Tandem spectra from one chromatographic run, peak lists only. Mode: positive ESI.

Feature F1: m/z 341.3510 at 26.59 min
high: m/z 109.1440 / 121.1278 / 128.9648 / 139.1683 / 211.2251 / 231.1252 / 249.2029 / 267.2870 / 269.0895 / 285.2712 / 295.1435 / 296.2442 / 300.0837 / 323.2837 / 324.3934 / 339.1872
mid: m/z 95.0385 / 110.1448 / 111.1048 / 123.0575 / 137.1512 / 187.1578 / 199.2037 / 206.2026 / 212.1689 / 215.1422 / 217.0844 / 225.1782 / 237.0358 / 243.2644 / 252.9261 / 255.1612 / 265.2430 / 281.1555 / 282.1154 / 313.2815

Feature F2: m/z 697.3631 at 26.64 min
high: m/z 637.3032
mid: m/z 577.5169 / 599.4995 / 638.3068
low: m/z 91.0524 / 107.1200 / 109.1018 / 115.0751 / 120.9656 / 121.9635 / 133.1116 / 156.2035 / 210.8992 / 227.1970 / 265.2523 / 370.7894 / 383.8966 / 439.3277 / 466.8003 / 517.4667 / 525.1832 / 555.4000 / 556.4063 / 574.1598 / 575.9097 / 581.2346 / 653.3766 / 654.3796

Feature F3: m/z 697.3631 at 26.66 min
high: m/z 599.5898 / 637.3233
mid: m/z 341.2802 / 556.4655 / 577.5144 / 638.2992 / 639.5018 / 653.5793 / 654.4951 / 678.4780 / 679.5782
low: m/z 219.0554 / 291.1830 / 291.9967 / 295.2286 / 321.2094 / 324.1567 / 331.3998 / 342.3178 / 431.1836 / 441.4310 / 468.3763 / 525.0676 / 540.6329 / 552.3649 / 573.6421 / 588.8029 / 607.6160 / 612.1546 / 626.3669 / 627.1076 / 635.3911 / 640.3840 / 641.4962 / 652.5022 / 680.4537

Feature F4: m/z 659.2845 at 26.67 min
high: m/z 651.2214
mid: m/z 355.7859 / 518.5067 / 525.2755 / 554.3537 / 607.2882 / 629.0105 / 641.4639
low: m/z 334.2136 / 640.4712 / 652.1569

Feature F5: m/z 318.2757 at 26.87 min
high: m/z 274.0028 / 300.2280 / 301.2424
mid: m/z 95.0687 / 157.0037 / 164.0506 / 168.1956 / 181.2196 / 199.1802 / 208.8960 / 232.9715 / 235.9114 / 255.1605 / 263.1058 / 272.7656 / 276.3066 / 286.2015
low: m/z 123.0295 / 137.0981 / 174.0666 / 175.9286 / 206.1877 / 214.9457 / 249.1023 / 258.1922 / 275.1725

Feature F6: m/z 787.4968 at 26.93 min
high: m/z 549.4123 / 769.4854
mid: m/z 221.0562 / 239.1104 / 367.1332 / 524.2690 / 548.3657 / 646.5035 / 728.2913 / 744.4376 / 770.4717
low: m/z 207.8641 / 222.0223 / 240.0655 / 341.1574 / 342.2147 / 425.3463 / 468.3347 / 503.0631 / 515.3544 / 521.2048 / 602.6871 / 605.5402 / 628.4904 / 630.4080 / 661.2271 / 664.4978 / 686.4320 / 700.1993 / 702.3522 / 729.4894 / 743.2594 / 751.7411 / 752.4604 / 755.3915 / 765.2374

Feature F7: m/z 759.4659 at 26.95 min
high: m/z 524.2744 / 630.2010
mid: m/z 217.0588 / 219.0674 / 468.1846 / 574.4620 / 685.5225 / 686.3164 / 741.5814 / 742.4321
low: m/z 281.0341 / 282.0453 / 306.1628 / 342.0186 / 429.2485 / 430.2363 / 468.8255 / 503.1516 / 504.0914 / 564.3250 / 605.5435 / 618.4787 / 628.7673 / 630.8939 / 661.5458 / 699.1156 / 701.5212 / 714.5011 / 716.4601 / 727.4413

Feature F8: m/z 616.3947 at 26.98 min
high: m/z 392.4652
mid: m/z 313.0470 / 334.3036 / 351.1980 / 454.8060 / 519.4447 / 542.3553 / 556.5319 / 598.4602 / 599.4558 / 601.6133
low: m/z 374.9257

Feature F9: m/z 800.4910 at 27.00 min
high: m/z 184.0726 / 221.0831 / 739.3839
mid: m/z 124.0752 / 159.9470 / 204.0581 / 341.3049 / 395.3148 / 452.7282 / 457.4801 / 459.5203 / 501.5191 / 562.3499 / 638.7493 / 659.4102 / 706.1927 / 787.1699
low: m/z 377.3207

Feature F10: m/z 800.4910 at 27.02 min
high: m/z 562.3550 / 782.4417 / 800.4896
mid: m/z 341.1870 / 659.6584 / 677.5624 / 702.4288 / 713.5833 / 741.5082 / 750.4860 / 757.3911 / 783.2485
low: m/z 184.0348 / 239.0063 / 437.3097 / 534.2817 / 558.7057 / 598.8683 / 602.5459 / 605.5880 / 615.5927 / 622.4778 / 633.4054 / 664.4673 / 671.5442 / 676.5009 / 686.3319 / 690.4969 / 703.6235 / 715.2679 / 738.3557 / 739.5458 / 758.1302 / 761.9904 / 764.5703 / 768.3467

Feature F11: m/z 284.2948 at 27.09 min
high: m/z 248.2119 / 249.2317 / 266.2589 / 267.2502
mid: m/z 247.2449
low: m/z 109.0442 / 111.0950 / 112.1362 / 115.0322 / 123.1372 / 129.0724 / 135.1237 / 136.1241 / 137.1337 / 142.0989 / 143.1189 / 149.0584 / 150.1400 / 151.1964 / 152.1100 / 153.1998 / 156.1035 / 163.1702 / 164.1268 / 167.1862 / 170.2040 / 171.1064 / 184.2138 / 185.1453 / 192.2416 / 200.2294 / 213.1911 / 214.2249 / 227.2782 / 228.2281 / 265.2834

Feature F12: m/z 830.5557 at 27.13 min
high: m/z 812.5568
mid: m/z 183.9908 / 478.3273 / 674.5562 / 689.5061 / 690.4550 / 794.4952
low: m/z 341.3026 / 496.2801 / 546.1788 / 632.5251 / 634.3929 / 645.4584 / 650.3844 / 660.4442 / 671.5160 / 672.4823 / 686.5643 / 702.6302 / 743.4939 / 744.5435 / 771.4987 / 787.5067 / 795.5745 / 813.5789

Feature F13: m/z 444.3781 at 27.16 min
high: m/z 300.3608 / 306.1400 / 321.1917 / 362.4226 / 381.2541 / 398.4157 / 399.4373 / 408.4830 / 427.4069 / 428.2198 / 429.2011
mid: m/z 141.0914 / 145.1028 / 163.0902 / 167.0202 / 176.0793 / 184.0090 / 185.1380 / 222.0981 / 252.1989 / 260.1061 / 285.2939 / 291.8210 / 301.8411 / 311.3158 / 319.3358 / 332.0053 / 339.2521 / 359.1717 / 360.0821 / 363.1401 / 369.2212 / 374.2473 / 380.3368 / 382.3485 / 388.2077

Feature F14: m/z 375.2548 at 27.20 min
high: m/z 206.0158 / 292.2328 / 358.1991
mid: m/z 170.0704 / 319.1727
low: m/z 203.9999 / 236.2966 / 323.2994

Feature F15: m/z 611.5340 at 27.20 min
high: m/z 355.0688 / 356.0689 / 611.5336
mid: m/z 128.9541 / 149.0441 / 221.0837 / 222.0843 / 239.0931 / 240.0956 / 279.2288 / 281.0503 / 282.0509 / 285.0082 / 286.0092 / 296.2557 / 299.0614 / 300.0593 / 357.0656 / 415.0410 / 416.0368
low: m/z 163.0945 / 216.8740 / 376.6590 / 401.9851 / 419.9955 / 426.3245 / 447.7979 / 460.4659 / 464.1606 / 490.0533 / 589.1296

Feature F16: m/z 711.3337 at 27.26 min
high: m/z 217.2010 / 264.2918 / 285.1132 / 470.3217 / 556.5357 / 590.5376 / 613.5220 / 650.2383 / 651.7209 / 652.7048 / 655.5345 / 665.6620 / 693.1669 / 699.2903
mid: m/z 192.0006 / 210.9538 / 269.2934 / 313.3155 / 341.3711 / 348.0963 / 355.3559 / 385.2189 / 412.1027 / 440.8642 / 569.4667 / 582.6445 / 588.5408 / 591.9356 / 624.5345 / 625.9922 / 637.4679 / 641.3258 / 653.4913 / 668.5504 / 682.4709 / 694.1329

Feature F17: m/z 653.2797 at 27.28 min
high: m/z 541.1568 / 597.2194 / 653.2811
mid: m/z 99.0262 / 329.0966 / 409.0628
low: m/z 147.1167 / 255.0237 / 273.0341 / 311.0862 / 353.0003 / 385.1592 / 465.1247 / 485.0942

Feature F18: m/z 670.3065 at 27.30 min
high: m/z 653.2193
mid: m/z 280.2540 / 298.2486 / 572.4985 / 611.4991 / 612.4924
low: m/z 171.9802 / 227.1272 / 281.1248 / 282.1688 / 296.2591 / 297.3280 / 306.3794 / 311.2372 / 315.2194 / 316.2255 / 354.2577 / 355.2207 / 364.2737 / 377.2610 / 385.0436 / 466.5308 / 468.9537 / 508.6657 / 527.5687 / 529.4567 / 538.4401 / 570.3943 / 597.2850 / 607.6141 / 610.1382 / 627.4761 / 633.5320 / 634.2005 / 640.3217 / 654.1508

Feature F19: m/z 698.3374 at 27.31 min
high: m/z 600.6335 / 601.5730 / 654.2770 / 681.4382
mid: m/z 553.7812 / 557.7549 / 558.6279 / 578.6484 / 639.8552 / 655.4753 / 656.4931
low: m/z 195.0237 / 209.1345 / 220.9947 / 316.3102 / 375.1053 / 419.9262 / 459.2119 / 462.3011 / 488.9630 / 501.4756 / 516.4691 / 528.3069 / 563.2934 / 598.2227 / 614.0941 / 635.3805 / 637.4763 / 640.8792 / 642.4636 / 645.5098 / 649.5454 / 657.2228 / 658.4670 / 668.2889 / 680.6619

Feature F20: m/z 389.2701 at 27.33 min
high: m/z 306.1574 / 372.2084
mid: m/z 170.0488 / 205.9900
low: m/z 184.2119 / 186.1287 / 204.1039 / 250.2258 / 304.0540 / 371.2298 / 373.1285

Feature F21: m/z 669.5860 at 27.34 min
high: m/z 298.2465 / 611.5321
mid: m/z 172.1453 / 195.1833 / 230.0765 / 242.2312 / 263.2879 / 280.1929 / 297.2433 / 306.2688 / 332.2995 / 354.2970 / 355.3324 / 370.3530 / 455.1234 / 528.7123 / 571.6047 / 584.9813 / 610.4051 / 624.2320 / 626.3614 / 635.3530 / 637.3419 / 651.3770
low: m/z 154.9792 / 183.2185 / 261.2465 / 295.3583 / 305.1679 / 316.2858 / 339.9480 / 452.5150 / 537.3705 / 567.3607 / 582.6353 / 624.8989

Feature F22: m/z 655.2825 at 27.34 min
high: m/z 543.1575 / 599.2206 / 655.2844
mid: m/z 330.0996 / 331.0919 / 410.0659 / 411.0608 / 542.1592 / 598.2218
low: m/z 99.0261 / 100.0298 / 101.0219 / 147.1169 / 329.0955 / 353.0032 / 354.0048 / 354.9952 / 386.1648 / 387.1567 / 409.0632 / 486.0932 / 487.0934 / 541.1541

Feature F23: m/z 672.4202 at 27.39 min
high: m/z 531.4993
mid: m/z 500.3607 / 598.3473 / 616.3480 / 640.3091 / 655.6356
low: m/z 265.0788 / 334.2434 / 342.4005 / 357.3728 / 388.3571 / 389.0039 / 392.3770 / 393.4845 / 395.3650 / 406.3324 / 413.2316 / 416.7547 / 422.3188 / 440.4093 / 466.3094 / 549.3598 / 574.7096 / 575.3196 / 587.0610 / 591.3362 / 606.4854 / 612.6211 / 644.6053

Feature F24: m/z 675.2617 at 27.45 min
high: m/z 407.1444
mid: m/z 408.1460 / 657.5618
low: m/z 293.1747 / 341.3990 / 373.3115 / 390.0444 / 457.4317 / 505.3477 / 533.4936 / 534.4937 / 548.3288 / 551.6204 / 557.3674 / 590.2901 / 593.0331 / 618.2263 / 631.5847 / 658.8073 / 663.6737

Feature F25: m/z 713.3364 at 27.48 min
high: m/z 373.0557 / 566.2870 / 614.7000 / 628.2808 / 669.4812 / 680.4590 / 694.4896 / 695.4431
mid: m/z 292.1686 / 299.3235 / 317.3811 / 355.2885 / 393.0195 / 402.2680 / 447.2917 / 456.3199 / 485.2906 / 510.5103 / 514.5148 / 517.6227 / 527.5045 / 541.5016 / 545.1594 / 557.5488 / 576.5255 / 592.6390 / 604.2014 / 615.7472 / 652.3768 / 653.5154 / 655.4307 / 667.5626 / 670.4028 / 673.7378 / 683.6868 / 696.5688

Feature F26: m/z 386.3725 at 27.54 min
high: m/z 235.1493 / 246.0632 / 249.9234 / 304.9683 / 323.8582 / 329.2086 / 330.1425 / 331.0229 / 344.0934 / 368.3439 / 369.3109
mid: m/z 300.9916 / 310.0474 / 341.1462

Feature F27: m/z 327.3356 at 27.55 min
high: m/z 311.3463
mid: m/z 251.0833 / 281.3289 / 309.2622 / 310.2746
low: m/z 87.0022 / 117.0556 / 137.1158 / 151.1874 / 153.0930 / 163.1877 / 175.0124 / 201.1213 / 203.1150 / 209.0899 / 239.0332 / 267.2260 / 268.2767 / 282.3295 / 283.1491 / 297.3512

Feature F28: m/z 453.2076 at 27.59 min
high: m/z 325.3610 / 408.1504 / 435.2977
mid: m/z 278.2693 / 312.2242 / 379.3286 / 393.1829 / 411.3108 / 436.3640
low: m/z 141.0166 / 168.1823 / 172.1289 / 177.1972 / 187.0593 / 233.1089 / 245.1385 / 251.1612 / 260.9782 / 275.2427 / 282.0748 / 301.2568 / 313.3371 / 327.1200 / 351.3253 / 354.8960 / 357.3705 / 360.9129 / 363.4122 / 368.7703 / 374.1718 / 381.4249 / 394.4202 / 399.3982 / 409.0021 / 418.4223 / 433.1357

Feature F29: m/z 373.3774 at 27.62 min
high: m/z 357.1363
mid: m/z 111.0438 / 128.9537 / 187.0960 / 340.1750 / 341.1802
low: m/z 106.8551 / 123.8993 / 125.1392 / 129.0540 / 132.9277 / 145.9028 / 169.0864 / 172.0702 / 179.0171 / 204.1339 / 216.9525 / 307.9533 / 312.2017 / 332.0961 / 371.2707

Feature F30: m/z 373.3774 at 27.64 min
high: m/z 187.0357 / 227.0941 / 228.0823 / 355.2421
mid: m/z 137.0300 / 151.1281 / 163.0776 / 169.1082 / 177.1225 / 180.1110 / 268.9247 / 275.2373 / 310.2375 / 315.1413 / 323.2166 / 324.2442 / 329.0241 / 330.0149 / 340.2160 / 356.3677 / 357.1742
low: m/z 246.8631

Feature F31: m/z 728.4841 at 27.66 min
high: m/z 184.0243
mid: m/z 605.4022 / 685.4393 / 710.5175
low: m/z 184.9251 / 224.0609 / 225.0866 / 264.1199 / 291.2152 / 364.2323 / 365.2750 / 420.2942 / 422.3987 / 444.2282 / 445.2214 / 449.0852 / 456.8616 / 462.2824 / 463.3732 / 504.4071 / 524.4971 / 543.5398 / 545.4099 / 586.4316 / 587.4996 / 604.3767 / 629.6646 / 630.5607 / 641.4513 / 643.4235 / 670.5989 / 684.5171 / 696.6532 / 702.3596 / 711.5590

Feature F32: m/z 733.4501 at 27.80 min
high: m/z 184.1157 / 404.9778 / 408.2673 / 453.3974 / 589.9679 / 621.6913 / 630.4867 / 647.2891 / 649.2175 / 672.8958 / 675.1223 / 687.5424 / 714.8776 / 715.6261
mid: m/z 260.9963 / 280.0937 / 341.1093 / 392.0831 / 428.9523 / 436.4392 / 438.8238 / 450.0716 / 463.2529 / 469.1859 / 493.4572 / 496.1947 / 507.1032 / 509.1476 / 531.4886 / 533.3028 / 586.6414 / 634.5227 / 636.5392 / 656.4431 / 675.8455 / 690.3818

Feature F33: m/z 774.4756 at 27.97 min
high: m/z 756.5675
mid: m/z 183.9789 / 496.4212 / 498.1640 / 518.1545 / 633.4972 / 674.5275 / 676.3768 / 689.3077 / 715.4609 / 738.6168
low: m/z 238.1403 / 364.3669 / 382.2611 / 396.1324 / 433.4236 / 450.2719 / 461.4033 / 473.4017 / 478.3172 / 479.4531 / 497.3715 / 504.3033 / 524.1977 / 534.1443 / 558.6979 / 561.4028 / 600.5951 / 615.7978 / 654.3732 / 686.9562 / 687.7164 / 713.8391 / 730.5621 / 731.5172 / 742.5503

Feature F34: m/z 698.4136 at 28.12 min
high: m/z 508.3018 / 642.3135
mid: m/z 429.8482 / 452.2750 / 578.7383 / 586.2852 / 596.8155 / 599.6296 / 600.4631 / 639.3973 / 653.4605 / 654.3118 / 679.8456 / 680.6373 / 681.6030
low: m/z 191.0981 / 311.3325 / 315.3551 / 341.3497 / 374.1076 / 465.4171 / 468.0464 / 509.2010 / 549.5435 / 556.2925 / 557.5448 / 575.3856 / 584.6428 / 587.1539 / 612.9192 / 640.8967 / 642.9564 / 652.4557 / 656.5253 / 666.7368 / 668.7217

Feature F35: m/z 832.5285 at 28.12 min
high: m/z 184.0728 / 341.3038
mid: m/z 154.0856 / 155.0098 / 161.0944 / 185.0762 / 246.1482 / 255.1736 / 297.1840 / 310.3100 / 315.1937 / 340.2254 / 358.2368 / 376.2481 / 395.3150 / 691.4428 / 745.4741
low: m/z 95.0856 / 109.1027 / 124.0760 / 124.9985 / 131.0846 / 137.0591 / 149.9694 / 157.1024 / 201.0873 / 203.1062 / 267.2692 / 273.1828 / 303.3741 / 389.2395 / 394.2611 / 463.2195 / 484.9900 / 673.5104 / 789.4277

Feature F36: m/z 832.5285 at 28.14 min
high: m/z 814.5447
mid: m/z 341.3163 / 655.5599 / 673.5979 / 691.5874 / 745.5375 / 773.4578 / 789.4832 / 796.5848
low: m/z 184.0196 / 313.3400 / 340.2040 / 358.2757 / 394.2737 / 464.3538 / 474.3015 / 482.3515 / 492.2767 / 497.4040 / 548.3821 / 549.9531 / 564.3282 / 610.4869 / 641.4967 / 647.6052 / 690.3374 / 709.3928 / 714.4880 / 734.5804 / 735.7423 / 756.5197 / 771.4940 / 774.9482 / 778.4794 / 800.6368 / 815.7438

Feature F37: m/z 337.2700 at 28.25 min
high: m/z 281.2715 / 307.2969 / 319.2933 / 320.3701
mid: m/z 83.0139 / 95.0644 / 143.0893 / 168.1518 / 179.1109 / 191.2177 / 223.1977 / 225.1392 / 234.9160 / 237.0207 / 246.2702 / 247.8548 / 261.1978 / 263.2061 / 264.0929 / 277.1190 / 278.9768 / 280.2079 / 291.2344 / 295.1542
low: m/z 161.1915 / 165.1998 / 169.1823 / 183.0887 / 197.1675 / 202.1787 / 213.1438 / 250.1404 / 253.0233 / 267.2081 / 284.3046 / 309.9785

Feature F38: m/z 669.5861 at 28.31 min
high: m/z 331.2523 / 344.7520 / 392.4326 / 393.4168 / 528.4738 / 572.4279 / 584.2037 / 611.5880 / 613.3020 / 625.5670 / 634.5433 / 651.3109
mid: m/z 277.1577 / 283.3304 / 287.3490 / 295.3673 / 298.2213 / 315.8461 / 341.3318 / 364.4072 / 385.1985 / 395.4405 / 435.3178 / 469.4387 / 499.4426 / 517.5021 / 551.1213 / 554.5596 / 571.6403 / 582.1349 / 596.2709 / 608.8022 / 610.3341 / 626.3913 / 627.5203 / 637.5347

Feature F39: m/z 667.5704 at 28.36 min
high: m/z 196.0031 / 315.2461 / 341.2957 / 374.7864 / 379.1065 / 582.4660 / 594.2233 / 604.1138 / 607.5049 / 609.7501 / 611.7131 / 623.4393 / 624.4688 / 649.3192
mid: m/z 210.1003 / 229.0956 / 283.0295 / 328.1367 / 383.1881 / 397.3638 / 411.2894 / 414.9256 / 427.2228 / 448.3233 / 485.5521 / 488.5320 / 500.2118 / 527.2817 / 535.4485 / 538.6119 / 569.6096 / 573.3640 / 581.5275 / 588.6136 / 622.4020 / 635.3760

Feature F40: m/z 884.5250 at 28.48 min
high: m/z 184.0728 / 341.3041 / 797.5082
mid: m/z 465.2362 / 513.2336 / 699.5147 / 717.4501 / 866.4810
low: m/z 106.8543 / 111.1158 / 119.1077 / 202.8433 / 204.8258 / 209.0037 / 238.7684 / 274.8723 / 359.1400 / 414.4971 / 472.0892 / 558.9468 / 621.4752 / 681.4966 / 879.3499

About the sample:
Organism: Mus musculus
Mass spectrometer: LTQ Orbitrap Velos
Sample: treatment: West Nile virus E218A mutant; method: LC-MS/MS lipidomics, positive mode, C18 150 mm; material: brain cortex; strain: C57BL/6J; extract: MPLEx chloroform/methanol, lipid phase; time: 4 days
Study: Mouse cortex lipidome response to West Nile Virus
